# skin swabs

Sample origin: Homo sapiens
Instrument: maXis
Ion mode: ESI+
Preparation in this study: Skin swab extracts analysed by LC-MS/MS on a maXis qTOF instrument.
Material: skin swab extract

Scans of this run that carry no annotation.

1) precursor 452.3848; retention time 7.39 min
-----
(89.0569,0.081)
(117.0911,0.037)
(133.0839,0.120)
(177.1123,0.061)
(185.1883,0.032)
(197.2229,0.098)
(221.1287,0.030)
(239.1397,0.100)
(257.1320,0.038)
(285.2820,0.043)
(391.3365,0.058)
(435.2901,0.032)
(435.3641,1.000)
(436.3701,0.096)
-----

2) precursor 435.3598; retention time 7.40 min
-----
(89.0579,0.380)
(90.9696,0.158)
(117.0918,0.360)
(131.0689,0.145)
(133.0830,0.347)
(161.1684,0.161)
(166.9837,0.148)
(177.1092,0.196)
(221.1348,0.124)
(239.1479,1.000)
(339.2870,0.228)
(347.3392,0.168)
(391.4347,0.124)
(419.2376,0.214)
-----

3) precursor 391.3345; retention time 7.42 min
-----
(89.0569,0.172)
(99.1162,0.084)
(107.0770,0.168)
(130.0834,0.126)
(133.0839,0.476)
(177.1090,0.259)
(189.1635,0.086)
(195.1194,1.000)
(248.9255,0.095)
(297.0696,0.109)
(331.1182,0.096)
(349.3073,0.123)
(373.2204,0.154)
(389.2546,0.096)
-----

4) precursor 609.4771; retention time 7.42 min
-----
(125.1299,0.036)
(135.1136,0.030)
(149.1304,0.024)
(177.1651,0.029)
(259.2407,1.000)
(260.2448,0.178)
(261.2460,0.025)
(287.2331,0.059)
(288.2386,0.026)
(305.2454,0.318)
(306.2446,0.084)
-----

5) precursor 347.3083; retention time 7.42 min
-----
(89.0562,0.068)
(107.0715,0.038)
(133.0835,0.037)
(149.1341,0.060)
(151.0975,0.204)
(177.1666,0.041)
(190.1658,0.034)
(203.1757,0.033)
(259.2415,0.361)
(260.2408,0.076)
(269.2245,0.058)
(287.2389,0.055)
(305.2470,1.000)
(306.2507,0.239)
-----

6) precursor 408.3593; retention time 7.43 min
-----
(89.0558,0.130)
(107.0692,0.156)
(145.1045,0.070)
(151.1026,0.119)
(195.1059,0.079)
(196.1173,0.073)
(197.2222,0.121)
(251.0404,0.081)
(271.2032,0.076)
(271.2398,0.101)
(285.2728,0.147)
(383.1866,0.119)
(391.3385,1.000)
(392.3450,0.313)
-----

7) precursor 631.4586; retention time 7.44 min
-----
(327.2277,1.000)
(328.2305,0.163)
(345.2382,0.317)
(346.2393,0.085)
(368.2545,0.171)
(369.2563,0.058)
-----

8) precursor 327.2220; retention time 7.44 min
-----
(169.9677,0.128)
(183.1024,0.061)
(264.8823,0.058)
(269.2413,0.083)
(325.2694,1.000)
(325.3399,0.145)
(327.2246,0.539)
-----

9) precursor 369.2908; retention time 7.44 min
-----
(101.0695,0.127)
(132.9969,0.132)
(253.1314,0.097)
(257.2252,0.075)
(293.2477,0.123)
(297.2086,0.111)
(327.2266,1.000)
(328.2337,0.097)
(328.2834,0.097)
(345.1635,0.103)
(345.2505,0.240)
(346.2376,0.094)
(352.2961,0.065)
(367.2754,0.213)
-----

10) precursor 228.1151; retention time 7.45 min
-----
(163.0734,0.085)
(185.2027,0.056)
(228.1178,1.000)
-----

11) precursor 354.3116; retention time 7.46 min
-----
(101.0378,0.062)
(103.0554,0.063)
(111.1143,0.073)
(121.0584,0.077)
(129.0731,0.204)
(147.0805,0.071)
(170.1030,0.064)
(245.2406,0.060)
(295.2656,0.065)
(313.2891,0.085)
(331.3007,0.498)
(332.3057,0.162)
(335.2809,0.060)
(354.3130,1.000)
-----

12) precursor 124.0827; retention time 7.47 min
-----
(81.0786,0.060)
(95.0609,0.101)
(105.9514,0.070)
(115.9604,0.054)
(116.9714,0.069)
(124.0849,1.000)
-----

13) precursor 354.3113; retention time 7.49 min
-----
(99.0635,0.206)
(100.0648,0.065)
(111.0583,0.068)
(121.0701,0.087)
(147.0796,0.069)
(155.1186,0.077)
(274.2375,0.077)
(295.2826,0.080)
(312.1650,0.078)
(313.2949,0.108)
(331.2999,0.931)
(332.2989,0.208)
(333.3028,0.069)
(354.3141,1.000)
-----

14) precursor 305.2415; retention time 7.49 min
-----
(135.1190,0.186)
(154.0357,0.104)
(192.9906,0.063)
(204.1759,0.173)
(215.0199,0.127)
(259.2390,0.489)
(268.1634,0.079)
(270.2114,0.116)
(287.2393,0.234)
(303.2285,0.090)
(305.2443,1.000)
-----

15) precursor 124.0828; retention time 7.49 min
-----
(123.0545,0.114)
(123.0911,0.092)
(124.0860,1.000)
-----

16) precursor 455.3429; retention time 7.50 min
-----
(97.0635,0.640)
(101.0954,0.721)
(151.1028,0.658)
(184.9495,0.802)
(205.1529,0.892)
(217.1880,0.712)
(229.2123,0.712)
(293.1641,0.613)
(361.3230,0.640)
(393.3040,0.685)
(438.3426,0.595)
(452.3190,1.000)
(452.5272,0.712)
(453.3648,0.649)
-----

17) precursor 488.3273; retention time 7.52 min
-----
(89.0546,0.179)
(101.0939,0.160)
(103.0722,0.448)
(149.1272,0.133)
(225.0250,0.162)
(257.2432,0.132)
(333.2978,0.163)
(360.2126,0.138)
(391.1721,0.160)
(416.3177,0.133)
(464.2191,0.133)
(469.2796,0.157)
(485.3499,0.350)
(488.3307,1.000)
-----

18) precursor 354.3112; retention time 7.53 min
-----
(111.1160,0.206)
(117.0719,0.204)
(131.0871,0.199)
(135.0818,0.158)
(145.1055,0.134)
(147.0798,0.249)
(229.8582,0.146)
(281.1797,0.155)
(310.2185,0.131)
(313.2933,0.639)
(331.3024,1.000)
(332.3008,0.555)
(333.3011,0.232)
(335.2874,0.129)
-----

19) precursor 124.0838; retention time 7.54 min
-----
(83.0558,0.094)
(115.9604,0.079)
(116.9618,0.054)
(124.0847,1.000)
-----

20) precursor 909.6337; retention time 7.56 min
-----
(133.0791,0.890)
(161.1124,0.989)
(191.1287,0.802)
(321.2376,0.703)
(324.0839,0.824)
(447.1757,1.000)
(451.1180,0.868)
(454.3469,0.934)
(561.8563,0.747)
(608.3106,0.681)
(721.4804,0.681)
(749.5333,0.747)
(762.5391,0.758)
(905.6879,0.692)
-----

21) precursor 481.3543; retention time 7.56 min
-----
(174.9552,0.316)
(201.1157,0.281)
(217.1406,0.412)
(233.1691,0.294)
(278.0928,0.232)
(283.1712,0.307)
(315.1446,0.254)
(355.1027,0.259)
(383.3116,0.500)
(410.2967,0.268)
(441.3709,0.281)
(442.3688,0.325)
(458.1989,0.307)
(479.3445,1.000)
-----

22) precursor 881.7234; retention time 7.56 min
-----
(151.1489,0.140)
(177.1633,0.136)
(221.8094,0.130)
(245.1437,0.133)
(248.2466,0.129)
(298.0389,0.133)
(344.1761,0.146)
(400.2680,0.149)
(425.2974,0.244)
(441.3673,1.000)
(442.3700,0.292)
(654.2296,0.155)
(879.4756,0.418)
(879.6133,0.161)
-----

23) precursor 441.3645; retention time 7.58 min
-----
(135.1144,0.076)
(151.0934,0.109)
(167.1049,0.084)
(181.1225,0.069)
(191.1351,0.064)
(191.1773,0.299)
(205.1948,0.190)
(217.1952,0.057)
(235.1652,0.052)
(237.1834,0.058)
(249.1868,0.057)
(361.3249,0.281)
(362.3312,0.060)
(441.3703,1.000)
-----

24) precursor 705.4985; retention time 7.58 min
-----
(161.1144,0.029)
(227.1141,0.029)
(235.1414,0.036)
(259.2239,0.028)
(387.2357,0.028)
(475.3116,0.029)
(517.1366,0.029)
(585.4357,0.043)
(606.1984,0.030)
(622.3694,0.030)
(637.9948,0.031)
(693.9243,0.028)
(703.5061,0.029)
(705.5086,1.000)
-----

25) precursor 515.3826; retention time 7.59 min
-----
(123.1138,0.577)
(131.1031,0.564)
(169.1160,0.476)
(183.0640,0.624)
(207.1573,0.550)
(229.2166,1.000)
(341.2407,0.712)
(376.9665,0.497)
(379.2744,0.463)
(420.7239,0.637)
(421.1935,0.832)
(434.2310,0.476)
(476.2869,0.564)
(513.3517,0.584)
-----

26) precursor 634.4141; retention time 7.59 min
-----
(133.0853,0.595)
(144.1083,0.450)
(261.1102,0.320)
(280.1628,0.405)
(316.2003,0.332)
(329.2430,0.575)
(336.1624,0.462)
(431.2454,0.405)
(475.3114,0.360)
(591.3706,0.328)
(619.5581,0.429)
(623.4259,0.530)
(631.4338,1.000)
(631.9470,0.352)
-----

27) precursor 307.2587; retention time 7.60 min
-----
(111.0726,0.146)
(123.1182,0.129)
(139.1514,0.150)
(149.1310,0.100)
(173.0524,0.106)
(209.8665,0.091)
(220.9986,0.093)
(231.2128,0.112)
(243.8887,0.097)
(271.2061,0.100)
(272.8797,0.089)
(289.2540,0.133)
(305.2403,0.110)
(307.2614,1.000)
-----

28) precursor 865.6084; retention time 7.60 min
-----
(260.1252,0.024)
(312.2244,0.024)
(396.2714,0.023)
(433.3393,0.029)
(487.2621,0.029)
(656.4321,0.032)
(681.0777,0.028)
(777.0619,0.029)
(810.4682,0.025)
(846.9835,0.024)
(849.7443,0.025)
(862.6757,0.029)
(863.4658,0.029)
(865.6186,1.000)
-----

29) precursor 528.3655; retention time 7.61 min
-----
(117.0905,0.537)
(177.1210,0.512)
(237.1736,0.713)
(250.1700,0.634)
(274.2453,0.524)
(279.2017,0.512)
(294.7024,0.573)
(311.2462,0.720)
(334.2502,0.494)
(411.3232,0.616)
(524.5933,0.951)
(525.3770,0.695)
(525.6038,1.000)
(526.3538,0.695)
-----

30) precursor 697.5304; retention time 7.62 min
-----
(87.0773,0.745)
(127.1463,0.695)
(133.0831,0.993)
(185.1863,1.000)
(189.1456,0.766)
(226.2131,0.709)
(230.2260,0.766)
(236.1491,0.759)
(271.1769,0.815)
(295.1942,0.660)
(411.3276,0.752)
(483.3770,0.879)
(650.3682,0.745)
(697.5290,0.887)
-----

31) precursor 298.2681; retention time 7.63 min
-----
(95.0841,0.058)
(103.0731,0.071)
(123.1157,0.049)
(132.1146,0.038)
(181.1618,0.034)
(201.1865,0.038)
(202.8781,0.049)
(221.2218,0.058)
(239.2337,0.505)
(240.2359,0.108)
(257.2451,1.000)
(258.2495,0.260)
(275.2574,0.113)
(298.2689,0.194)
-----

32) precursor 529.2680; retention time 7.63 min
-----
(101.0579,0.019)
(147.1160,0.029)
(185.1867,0.021)
(213.1675,0.020)
(215.2012,0.018)
(366.2700,0.020)
(409.3423,0.030)
(410.3295,0.030)
(449.3117,0.030)
(450.3871,0.023)
(485.2383,0.018)
(485.3790,0.023)
(527.3881,0.024)
(529.2740,1.000)
-----

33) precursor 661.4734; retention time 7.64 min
-----
(103.0731,0.042)
(127.0796,0.051)
(165.0896,0.037)
(216.2225,0.037)
(327.1631,0.037)
(335.2141,0.047)
(353.2830,0.042)
(418.2847,0.062)
(515.3750,0.036)
(542.4141,0.051)
(542.8492,0.039)
(658.9073,0.049)
(659.4301,0.075)
(661.4792,1.000)
-----

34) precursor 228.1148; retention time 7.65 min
-----
(97.0628,0.687)
(115.0706,0.283)
(169.0802,1.000)
(187.0196,0.818)
-----

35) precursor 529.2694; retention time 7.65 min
-----
(95.0487,0.063)
(95.0831,0.065)
(133.0852,0.055)
(178.9501,0.055)
(237.1508,0.063)
(239.1437,0.108)
(409.3250,0.053)
(449.3838,0.059)
(487.3740,0.054)
(489.3014,0.054)
(508.4165,0.054)
(509.4141,0.056)
(527.3833,0.052)
(529.2762,1.000)
-----

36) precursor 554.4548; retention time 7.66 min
-----
(89.0548,0.217)
(115.1099,0.190)
(133.0821,0.339)
(265.1602,0.297)
(283.1854,0.200)
(427.3338,0.361)
(460.2873,0.256)
(472.9507,0.196)
(477.3277,0.243)
(511.3690,0.222)
(537.4363,1.000)
(538.4349,0.405)
(552.3509,0.275)
(552.6152,0.220)
-----

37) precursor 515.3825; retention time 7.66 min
-----
(87.0795,0.533)
(89.0558,0.652)
(131.1027,0.541)
(191.1247,0.793)
(205.1214,0.756)
(223.1472,0.578)
(228.1196,0.859)
(229.2172,0.763)
(263.1805,0.585)
(304.7389,0.548)
(323.0080,0.570)
(512.3583,0.704)
(513.3584,1.000)
(513.4113,0.970)
-----

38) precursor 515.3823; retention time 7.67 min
-----
(101.0589,0.014)
(101.0928,0.012)
(127.0751,0.010)
(133.0840,0.008)
(144.1077,0.010)
(185.1859,0.009)
(205.1524,0.009)
(229.2125,0.009)
(247.2008,0.009)
(359.2585,0.008)
(376.2278,0.009)
(477.3506,0.009)
(513.3600,0.018)
(515.3896,1.000)
-----

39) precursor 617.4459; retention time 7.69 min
-----
(172.2064,0.367)
(184.8907,0.362)
(233.1694,0.463)
(259.2377,0.546)
(340.3083,0.345)
(355.3019,1.000)
(367.2630,0.375)
(373.2986,0.681)
(403.3377,0.371)
(536.0494,0.428)
(583.3841,0.585)
(601.5486,0.620)
(613.9561,0.397)
(614.4099,0.362)
-----

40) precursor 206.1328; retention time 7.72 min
-----
(76.0992,0.096)
(102.0565,0.151)
(170.1131,0.128)
(188.0721,0.115)
(188.1219,0.171)
(206.1361,1.000)
-----

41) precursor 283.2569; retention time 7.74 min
-----
(95.0836,0.177)
(115.0732,0.160)
(125.0954,0.165)
(139.1100,0.261)
(149.1323,0.128)
(153.1265,0.134)
(163.1469,0.126)
(164.1477,0.119)
(171.1366,0.180)
(181.1560,0.169)
(195.1727,0.156)
(227.1974,0.184)
(247.2397,0.633)
(265.2508,1.000)
-----

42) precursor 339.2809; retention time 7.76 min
-----
(156.1323,0.871)
(174.9824,0.578)
(185.0080,0.495)
(189.0029,0.679)
(198.9973,0.688)
(202.0297,1.000)
(207.0713,0.945)
(282.0505,0.780)
(293.1757,0.440)
(296.3115,0.514)
(297.2404,0.596)
(298.0372,0.367)
(337.0952,0.514)
(337.6689,0.624)
-----

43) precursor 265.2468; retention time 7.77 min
-----
(135.1137,0.069)
(169.1534,0.166)
(247.2474,0.186)
(248.2444,0.048)
(265.2491,1.000)
-----

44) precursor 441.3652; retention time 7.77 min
-----
(117.0869,0.217)
(121.1044,0.252)
(135.1143,0.378)
(179.1833,0.278)
(189.1703,0.252)
(191.1764,0.362)
(206.1676,0.222)
(212.1504,0.252)
(235.2067,0.390)
(295.2375,0.242)
(398.8163,0.219)
(423.3590,1.000)
(424.3651,0.487)
(425.3069,0.245)
-----

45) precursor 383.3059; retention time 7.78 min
-----
(117.9829,0.078)
(155.0073,0.082)
(160.9670,0.085)
(169.0150,0.064)
(174.9819,0.086)
(186.9773,0.061)
(205.1373,0.071)
(225.0889,0.056)
(237.1409,0.108)
(268.9890,0.081)
(326.3521,0.063)
(338.3362,0.126)
(358.8713,0.058)
(383.3097,1.000)
-----

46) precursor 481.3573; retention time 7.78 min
-----
(77.0693,0.136)
(149.0950,0.169)
(155.1034,0.162)
(171.1740,0.139)
(191.1263,0.157)
(194.0515,0.172)
(203.0569,0.143)
(228.1078,0.146)
(238.2199,0.169)
(383.3277,0.197)
(403.0917,0.138)
(478.5316,0.233)
(479.3521,0.143)
(481.3629,1.000)
-----

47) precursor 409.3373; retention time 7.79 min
-----
(95.0860,0.839)
(133.1025,0.413)
(165.1624,0.633)
(179.1490,0.633)
(191.1487,0.619)
(203.1840,0.523)
(206.0874,0.639)
(219.1617,0.510)
(220.1750,0.426)
(229.1890,1.000)
(243.2283,0.503)
(250.1865,0.407)
(258.1875,0.535)
(333.1864,0.535)
-----

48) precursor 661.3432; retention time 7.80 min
-----
(166.0871,0.095)
(204.0746,0.093)
(283.1089,0.093)
(288.2600,0.095)
(331.2636,0.096)
(341.1963,0.090)
(346.2396,0.090)
(377.8674,0.090)
(541.3960,0.110)
(542.4086,0.106)
(581.4551,0.138)
(658.6484,0.098)
(659.4416,0.114)
(661.3523,1.000)
-----

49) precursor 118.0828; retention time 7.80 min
-----
(117.9586,0.168)
(118.0078,0.096)
(118.0863,1.000)
(118.1244,0.219)
-----

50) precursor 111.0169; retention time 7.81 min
-----
(88.9956,0.958)
(91.0068,1.000)
(98.9942,0.835)
(99.0134,0.926)
(100.9512,0.455)
(109.0149,0.934)
(111.0161,0.942)
-----

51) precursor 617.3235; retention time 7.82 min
-----
(89.0638,0.072)
(103.0842,0.070)
(145.1231,0.067)
(175.1403,0.064)
(228.1497,0.061)
(274.2582,0.058)
(301.3084,0.092)
(319.2339,0.061)
(473.3074,0.072)
(497.3757,0.098)
(498.3897,0.101)
(537.4403,0.076)
(577.3902,0.072)
(617.3273,1.000)
-----

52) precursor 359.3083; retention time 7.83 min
-----
(83.0832,0.049)
(95.0610,0.047)
(95.0827,0.105)
(97.0977,0.053)
(151.1458,0.052)
(249.2554,0.041)
(267.2639,0.568)
(268.2678,0.108)
(285.2784,0.086)
(285.2961,0.058)
(286.2798,0.048)
(326.3018,0.105)
(341.3022,1.000)
(342.3072,0.157)
-----

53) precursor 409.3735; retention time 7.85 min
-----
(109.0997,0.765)
(123.1118,0.401)
(149.1283,0.911)
(161.1317,0.962)
(163.1445,0.583)
(179.1805,0.560)
(191.1742,1.000)
(203.1756,0.459)
(205.1966,0.479)
(219.2061,0.456)
(271.2391,0.432)
(299.2680,0.378)
(311.2744,0.371)
(353.3197,0.417)
-----

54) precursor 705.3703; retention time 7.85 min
-----
(89.0605,0.319)
(167.0865,0.278)
(277.0828,0.262)
(372.0878,0.272)
(405.2817,0.362)
(512.3513,0.278)
(585.4338,1.000)
(586.4295,0.399)
(587.4335,0.466)
(602.4226,0.302)
(641.4344,0.356)
(703.4229,0.319)
(703.4909,0.376)
(703.7888,0.292)
-----

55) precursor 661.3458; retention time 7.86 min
-----
(87.0839,0.048)
(101.0551,0.039)
(101.0954,0.039)
(147.1022,0.045)
(338.0027,0.051)
(353.2155,0.041)
(428.3523,0.051)
(541.4075,0.105)
(543.4193,0.047)
(581.4086,0.065)
(581.4660,0.106)
(658.9434,0.049)
(659.4269,0.058)
(661.3551,1.000)
-----

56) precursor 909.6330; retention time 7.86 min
-----
(118.0919,0.026)
(263.1836,0.024)
(275.1321,0.023)
(284.1104,0.030)
(331.2200,0.026)
(344.3104,0.025)
(347.2031,0.020)
(355.2637,0.023)
(531.3502,0.019)
(586.4064,0.019)
(737.5137,0.022)
(906.8192,0.021)
(907.5726,0.019)
(909.6453,1.000)
-----

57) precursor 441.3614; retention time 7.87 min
-----
(149.1352,0.136)
(173.1508,0.204)
(175.1527,0.111)
(177.1441,0.108)
(191.2128,0.148)
(202.1922,0.121)
(203.1801,0.108)
(205.1570,0.239)
(207.1640,0.151)
(217.1978,0.134)
(399.2820,0.129)
(423.3689,0.191)
(424.3662,0.199)
(441.3549,1.000)
-----

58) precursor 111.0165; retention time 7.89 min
-----
(97.0098,0.396)
(99.9561,0.237)
(100.0096,1.000)
(109.0155,0.500)
(111.0180,0.853)
-----

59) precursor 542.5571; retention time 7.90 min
-----
(85.0983,0.039)
(123.0389,0.030)
(246.0145,0.037)
(298.3465,0.045)
(326.8155,0.030)
(338.2418,0.047)
(350.0714,0.040)
(395.3835,0.035)
(459.4133,0.032)
(523.4310,0.036)
(539.8752,0.050)
(540.5507,0.056)
(540.7855,0.047)
(542.5651,1.000)
-----

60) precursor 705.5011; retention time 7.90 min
-----
(105.0890,0.568)
(115.0764,0.635)
(119.0904,0.531)
(133.0868,1.000)
(191.0493,0.543)
(217.1240,0.562)
(229.2137,0.549)
(253.1093,0.599)
(265.1693,0.630)
(300.8146,0.703)
(351.1885,0.679)
(371.1591,0.593)
(626.4833,0.605)
(702.9761,0.549)
-----

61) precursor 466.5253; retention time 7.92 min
-----
(131.0790,0.028)
(147.0845,0.024)
(205.9998,0.025)
(214.2556,0.032)
(215.2517,0.035)
(240.1550,0.043)
(298.3486,0.035)
(301.0768,0.027)
(315.2863,0.028)
(359.2617,0.024)
(423.3332,0.044)
(449.3940,0.025)
(464.3647,0.030)
(466.5322,1.000)
-----

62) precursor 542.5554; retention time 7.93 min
-----
(192.9817,0.033)
(193.0126,0.033)
(228.1067,0.040)
(229.2185,0.033)
(284.1478,0.038)
(290.2891,0.035)
(298.3456,0.102)
(464.3992,0.035)
(484.3601,0.030)
(527.3823,0.039)
(539.3599,0.030)
(540.3577,0.079)
(540.8571,0.046)
(542.5629,1.000)
-----

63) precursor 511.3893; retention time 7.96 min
-----
(103.0788,0.125)
(117.0885,0.145)
(133.0831,0.155)
(193.1190,0.150)
(194.9312,0.140)
(219.1512,0.128)
(257.2650,0.118)
(261.2158,1.000)
(284.1681,0.120)
(291.1013,0.133)
(319.2615,0.805)
(321.2201,0.153)
(329.3021,0.116)
(470.3489,0.121)
-----

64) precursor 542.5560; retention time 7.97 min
-----
(151.1075,0.041)
(178.1665,0.035)
(202.9650,0.043)
(263.2282,0.035)
(265.1608,0.046)
(298.3416,0.043)
(339.1016,0.035)
(347.4005,0.034)
(481.3580,0.038)
(505.4050,0.037)
(505.4385,0.032)
(509.0264,0.038)
(523.1378,0.032)
(542.5640,1.000)
-----

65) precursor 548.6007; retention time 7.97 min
-----
(145.1232,0.193)
(221.1147,0.167)
(254.1374,0.281)
(259.0133,0.180)
(269.0016,0.174)
(296.3304,0.275)
(298.3423,0.513)
(495.4300,0.178)
(539.5025,0.182)
(545.5720,0.232)
(546.3805,1.000)
(546.6011,0.195)
(546.8248,0.163)
(546.8761,0.777)
-----

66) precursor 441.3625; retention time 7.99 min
-----
(203.1794,0.573)
(205.9742,0.364)
(217.1937,0.791)
(239.1554,0.636)
(267.1782,0.491)
(323.3263,0.209)
(325.0452,0.354)
(330.7785,0.727)
(335.2780,0.927)
(359.3043,0.627)
(401.7939,0.727)
(424.3591,1.000)
(439.2150,0.445)
-----

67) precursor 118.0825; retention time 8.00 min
-----
(117.9743,0.115)
(118.0848,1.000)
(118.2896,0.027)
-----

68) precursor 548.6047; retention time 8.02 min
-----
(113.0632,0.042)
(229.2094,0.030)
(235.1548,0.032)
(285.0966,0.032)
(294.3101,0.035)
(296.3087,0.045)
(296.3335,0.135)
(298.3393,0.082)
(357.8451,0.038)
(416.3491,0.037)
(487.4257,0.031)
(546.3718,0.080)
(546.5950,0.106)
(548.6100,1.000)
-----

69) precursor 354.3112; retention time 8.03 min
-----
(95.0144,0.067)
(97.0451,0.121)
(99.0625,0.110)
(111.0606,0.075)
(113.0749,0.114)
(117.0666,0.092)
(131.0847,0.086)
(147.0809,0.108)
(295.2752,0.118)
(313.2924,0.283)
(314.3011,0.059)
(326.2913,0.053)
(331.3001,1.000)
(332.3036,0.351)
-----

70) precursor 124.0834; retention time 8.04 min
-----
(83.0568,0.041)
(115.9689,0.038)
(116.9723,0.033)
(124.0851,1.000)
-----

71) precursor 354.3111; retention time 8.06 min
-----
(99.0631,0.069)
(101.0424,0.080)
(131.0817,0.046)
(141.1059,0.033)
(143.0884,0.036)
(147.0946,0.036)
(295.2761,0.035)
(313.2893,0.238)
(331.3004,1.000)
(331.3523,0.050)
(332.3051,0.197)
(333.2997,0.051)
(336.3024,0.072)
(349.3047,0.034)
-----

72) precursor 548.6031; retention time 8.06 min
-----
(147.0948,0.035)
(175.0735,0.041)
(189.0333,0.028)
(239.1473,0.036)
(296.3325,0.078)
(298.3439,0.078)
(509.7834,0.030)
(540.0050,0.028)
(545.3589,0.034)
(545.8798,0.026)
(546.4818,0.051)
(546.5938,0.122)
(546.8669,0.057)
(548.6112,1.000)
-----

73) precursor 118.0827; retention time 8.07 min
-----
(107.1160,0.020)
(118.0839,1.000)
-----

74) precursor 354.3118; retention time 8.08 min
-----
(77.0023,0.064)
(100.0708,0.047)
(111.0600,0.113)
(113.0785,0.126)
(127.0924,0.059)
(129.0793,0.059)
(131.0869,0.050)
(147.0828,0.120)
(285.2657,0.050)
(295.2789,0.137)
(313.2903,0.225)
(331.2655,0.060)
(331.3010,1.000)
(332.3023,0.282)
-----

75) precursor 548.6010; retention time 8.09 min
-----
(133.0891,0.356)
(191.0794,0.343)
(214.9287,0.352)
(255.2591,0.326)
(298.3416,1.000)
(353.3639,0.364)
(358.1719,0.322)
(385.2226,0.411)
(434.4288,0.364)
(489.3263,0.292)
(497.3246,0.428)
(546.4927,0.699)
(546.6021,0.966)
(546.8747,0.487)
-----

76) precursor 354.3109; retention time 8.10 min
-----
(99.0625,0.047)
(107.0505,0.029)
(129.0694,0.032)
(140.0834,0.041)
(143.0893,0.040)
(253.2393,0.031)
(295.2770,0.052)
(313.2894,0.192)
(314.2852,0.034)
(331.3018,0.853)
(332.3057,0.234)
(336.3178,0.045)
(349.3163,0.035)
(354.3161,1.000)
-----

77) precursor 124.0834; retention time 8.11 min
-----
(115.9599,0.035)
(121.9392,0.025)
(124.0849,1.000)
-----

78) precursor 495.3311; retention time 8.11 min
-----
(171.0160,0.037)
(177.1159,0.040)
(183.1139,0.041)
(209.1832,0.034)
(285.7951,0.034)
(298.3474,0.031)
(354.3023,0.031)
(369.2610,0.036)
(426.7842,0.039)
(439.1557,0.050)
(460.8671,0.036)
(492.5532,0.053)
(493.3593,0.039)
(495.3374,1.000)
-----

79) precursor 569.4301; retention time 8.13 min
-----
(96.9205,0.116)
(117.0877,0.116)
(185.1544,0.123)
(193.1203,0.231)
(248.0182,0.124)
(261.2208,1.000)
(262.2216,0.179)
(319.2630,0.613)
(320.2768,0.152)
(405.9131,0.146)
(418.2425,0.117)
(487.7195,0.120)
(566.6201,0.668)
(567.0346,0.122)
-----

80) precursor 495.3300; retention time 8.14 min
-----
(115.1296,0.435)
(209.1394,0.379)
(233.1006,0.366)
(270.3091,0.758)
(297.0697,0.416)
(315.0558,0.398)
(323.8017,0.559)
(431.3886,0.404)
(443.3872,0.447)
(477.8014,0.422)
(484.8510,0.491)
(489.7991,0.391)
(492.5505,0.410)
(493.5544,1.000)
-----

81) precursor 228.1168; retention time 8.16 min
-----
(80.9474,0.118)
(186.9660,0.106)
(228.1188,1.000)
-----

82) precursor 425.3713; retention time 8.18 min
-----
(167.0404,0.656)
(174.9959,0.600)
(189.1756,0.550)
(191.1761,0.594)
(205.1945,1.000)
(215.1747,0.813)
(219.1721,0.656)
(219.2124,0.888)
(245.1964,0.525)
(257.1094,0.588)
(299.2326,0.575)
(369.3165,0.656)
(377.2123,0.588)
(407.3676,0.619)
-----

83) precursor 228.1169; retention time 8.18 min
-----
(107.0847,0.086)
(115.0718,0.117)
(141.9370,0.107)
(145.1033,0.106)
(168.9763,0.093)
(200.9677,0.123)
(228.1179,1.000)
-----

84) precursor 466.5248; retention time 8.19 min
-----
(178.9915,0.059)
(188.1200,0.095)
(214.2410,0.088)
(233.0821,0.088)
(263.2350,0.062)
(332.2071,0.062)
(413.8009,0.075)
(419.3808,0.056)
(425.2249,0.062)
(425.2559,0.062)
(426.6852,0.063)
(429.1639,0.053)
(447.3840,0.055)
(466.5302,1.000)
-----

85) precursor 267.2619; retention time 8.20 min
-----
(81.0678,0.260)
(83.0814,0.140)
(85.1038,0.309)
(95.0830,0.852)
(97.0985,1.000)
(99.1126,0.229)
(107.9619,0.189)
(109.0998,0.786)
(123.1125,0.166)
(167.1749,0.323)
(171.1987,0.174)
(210.1011,0.214)
-----

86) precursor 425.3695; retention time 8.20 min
-----
(161.1369,0.325)
(163.1510,0.775)
(177.0109,0.336)
(187.1505,0.304)
(189.1252,0.311)
(191.2215,0.304)
(199.1402,0.443)
(206.1901,0.315)
(207.2128,0.315)
(219.2080,0.934)
(231.1765,0.723)
(231.2052,0.370)
(359.2050,1.000)
(400.2351,0.485)
-----

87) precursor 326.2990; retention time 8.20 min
-----
(103.0773,0.143)
(123.1156,0.170)
(127.1453,0.265)
(208.1960,0.154)
(223.2363,0.168)
(232.8641,0.212)
(233.8890,0.168)
(261.8912,0.147)
(267.2675,0.602)
(268.2867,0.162)
(285.2082,0.146)
(285.2803,1.000)
(286.2783,0.493)
(326.3035,0.440)
-----

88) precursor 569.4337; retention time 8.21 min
-----
(99.0779,0.417)
(101.0694,0.344)
(133.0688,0.286)
(133.0803,0.304)
(175.1053,0.388)
(233.1791,0.732)
(307.3019,0.290)
(309.1888,0.304)
(319.2589,0.721)
(377.3089,0.554)
(435.3537,0.348)
(566.6263,0.895)
(567.3795,0.301)
(567.6224,1.000)
-----

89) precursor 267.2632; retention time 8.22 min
-----
(85.0961,0.151)
(94.0627,0.651)
(95.0828,0.915)
(98.9841,0.670)
(123.1206,0.943)
(128.1462,0.642)
(132.9876,1.000)
(137.1271,0.688)
(148.9720,0.651)
(172.9763,0.821)
(179.1778,0.792)
-----

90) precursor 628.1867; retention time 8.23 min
-----
(117.0916,0.219)
(145.1248,0.217)
(223.0619,0.554)
(224.0620,0.219)
(281.0522,0.460)
(299.0541,0.382)
(331.2221,0.200)
(355.0684,0.823)
(356.0681,0.286)
(357.0800,0.200)
(371.0990,1.000)
(372.0979,0.254)
(373.1003,0.337)
(445.1159,0.660)
-----

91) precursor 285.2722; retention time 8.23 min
-----
(101.0665,0.268)
(103.0734,0.378)
(155.8595,0.325)
(181.1537,0.358)
(192.8753,0.268)
(198.0972,0.264)
(217.1006,0.285)
(217.8940,0.321)
(228.1206,1.000)
(233.8973,0.228)
(244.7651,0.102)
(261.8947,0.195)
(262.9131,0.228)
-----
